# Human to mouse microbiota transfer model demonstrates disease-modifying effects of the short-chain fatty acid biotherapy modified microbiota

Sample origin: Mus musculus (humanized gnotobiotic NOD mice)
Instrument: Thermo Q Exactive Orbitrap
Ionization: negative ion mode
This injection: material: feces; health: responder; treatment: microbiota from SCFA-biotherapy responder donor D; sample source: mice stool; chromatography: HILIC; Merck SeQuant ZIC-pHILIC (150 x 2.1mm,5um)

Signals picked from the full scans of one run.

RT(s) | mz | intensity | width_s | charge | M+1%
35 | 106.041 | 8.3e5 | 4 | 1 | 6
96 | 106.041 | 1.4e6 | 8 | 1 | 4
171 | 106.041 | 1.0e6 | 6 | - | -
176 | 487.305 | 8.3e5 | 11 | 1 | 25
178 | 106.041 | 1.1e6 | 4 | - | -
178 | 109.041 | 4.1e5 | 4 | - | -
178 | 145.052 | 3.6e5 | 4 | - | -
178 | 107.036 | 3.2e5 | 5 | - | -
181 | 94.980 | 6.9e5 | 4 | - | -
183 | 866.504 | 6.2e5 | 11 | - | -
183 | 667.061 | 5.4e5 | 11 | - | -
184 | 326.727 | 7.5e5 | 12 | - | -
184 | 453.860 | 4.5e5 | 9 | - | -
185 | 738.507 | 1.4e6 | 12 | - | -
185 | 666.059 | 1.0e6 | 16 | - | -
185 | 740.514 | 5.3e5 | 9 | - | -
185 | 461.751 | 5.1e5 | 10 | 2 | 62
185 | 627.441 | 4.4e5 | 6 | - | -
185 | 387.156 | 4.4e5 | 6 | - | -
185 | 279.734 | 3.9e5 | 6 | - | -
185 | 632.496 | 3.7e5 | 6 | - | -
186 | 566.478 | 2.4e6 | 16 | - | -
186 | 865.500 | 1.2e6 | 11 | - | -
186 | 495.348 | 1.1e6 | 14 | - | -
186 | 602.446 | 7.7e5 | 10 | - | -
186 | 617.466 | 7.4e5 | 12 | - | -
186 | 629.477 | 3.8e5 | 6 | - | -
186 | 473.277 | 3.3e5 | 7 | - | -
187 | 575.466 | 1.4e6 | 11 | - | -
187 | 653.457 | 8.4e5 | 13 | 1 | 48
187 | 558.460 | 6.8e5 | 7 | - | -
187 | 714.507 | 6.5e5 | 8 | - | -
187 | 464.292 | 5.9e5 | 7 | - | -
187 | 641.501 | 5.4e5 | 6 | - | -
187 | 589.444 | 4.2e5 | 6 | - | -
187 | 528.309 | 3.8e5 | 5 | - | -
188 | 653.510 | 2.3e6 | 16 | 1 | 44
188 | 505.299 | 1.3e6 | 12 | - | -
188 | 566.353 | 8.9e5 | 9 | - | -
188 | 285.214 | 4.7e5 | 7 | - | -
188 | 633.508 | 4.7e5 | 6 | - | -
188 | 1065.437 | 4.1e5 | 6 | - | -
188 | 452.351 | 3.2e5 | 8 | - | -
189 | 538.448 | 1.6e6 | 12 | - | -
189 | 295.730 | 7.6e5 | 7 | - | -
189 | 366.346 | 6.7e5 | 6 | - | -
189 | 524.432 | 5.6e5 | 7 | - | -
189 | 727.491 | 4.8e5 | 6 | - | -
190 | 492.323 | 1.9e6 | 15 | - | -
190 | 557.456 | 1.7e6 | 13 | - | -
190 | 278.727 | 1.4e6 | 10 | - | -
190 | 625.477 | 1.3e6 | 13 | - | -
190 | 486.286 | 1.0e6 | 10 | - | -
190 | 524.309 | 9.4e5 | 4 | - | -
190 | 631.493 | 8.2e5 | 9 | - | -
190 | 536.307 | 6.4e5 | 6 | - | -
191 | 286.223 | 2.6e6 | 16 | - | -
191 | 510.333 | 1.8e6 | 8 | - | -
191 | 573.451 | 1.6e6 | 13 | - | -
191 | 547.281 | 1.3e6 | 4 | - | -
191 | 574.453 | 1.3e6 | 11 | - | -
191 | 538.323 | 1.0e6 | 5 | - | -
191 | 497.328 | 1.0e6 | 3 | - | -
191 | 527.304 | 8.8e5 | 9 | - | -
191 | 579.329 | 7.9e5 | 10 | - | -
191 | 313.218 | 5.4e5 | 11 | - | -
192 | 512.307 | 9.0e5 | 5 | - | -
193 | 552.337 | 1.8e6 | 12 | - | -
193 | 461.249 | 1.1e6 | 14 | - | -
194 | 485.282 | 3.1e6 | 17 | - | -
194 | 281.189 | 2.1e6 | 7 | - | -
194 | 286.724 | 1.2e6 | 10 | - | -
194 | 476.291 | 1.2e6 | 14 | - | -
195 | 523.306 | 2.6e6 | 16 | - | -
196 | 365.342 | 2.8e6 | 13 | - | -
196 | 479.282 | 2.4e6 | 15 | - | -
197 | 445.332 | 3.0e6 | 14 | - | -
197 | 297.280 | 2.2e6 | 7 | - | -
198 | 468.280 | 2.9e6 | 5 | - | -
198 | 211.134 | 2.3e6 | 9 | - | -
200 | 281.290 | 2.9e6 | 11 | - | -
204 | 92.065 | 2.8e6 | 32 | - | -
212 | 479.281 | 2.9e6 | 16 | - | -
216 | 509.325 | 3.0e6 | 12 | - | -
220 | 489.279 | 2.9e6 | 5 | - | -
221 | 226.112 | 2.7e6 | 5 | - | -
221 | 247.135 | 2.5e6 | 10 | - | -
221 | 332.268 | 2.2e6 | 9 | - | -
222 | 255.278 | 2.8e6 | 10 | - | -
222 | 320.730 | 2.5e6 | 11 | - | -
223 | 381.156 | 3.1e6 | 23 | - | -
224 | 397.188 | 2.5e6 | 10 | - | -
224 | 235.170 | 2.4e6 | 11 | - | -
224 | 280.204 | 2.1e6 | 5 | - | -
225 | 524.301 | 2.9e6 | 12 | - | -
225 | 327.252 | 2.7e6 | 7 | - | -
225 | 562.491 | 2.5e6 | 15 | - | -
225 | 377.233 | 2.0e6 | 19 | - | -
226 | 225.186 | 2.3e6 | 23 | - | -
226 | 94.980 | 2.0e6 | 5 | - | -
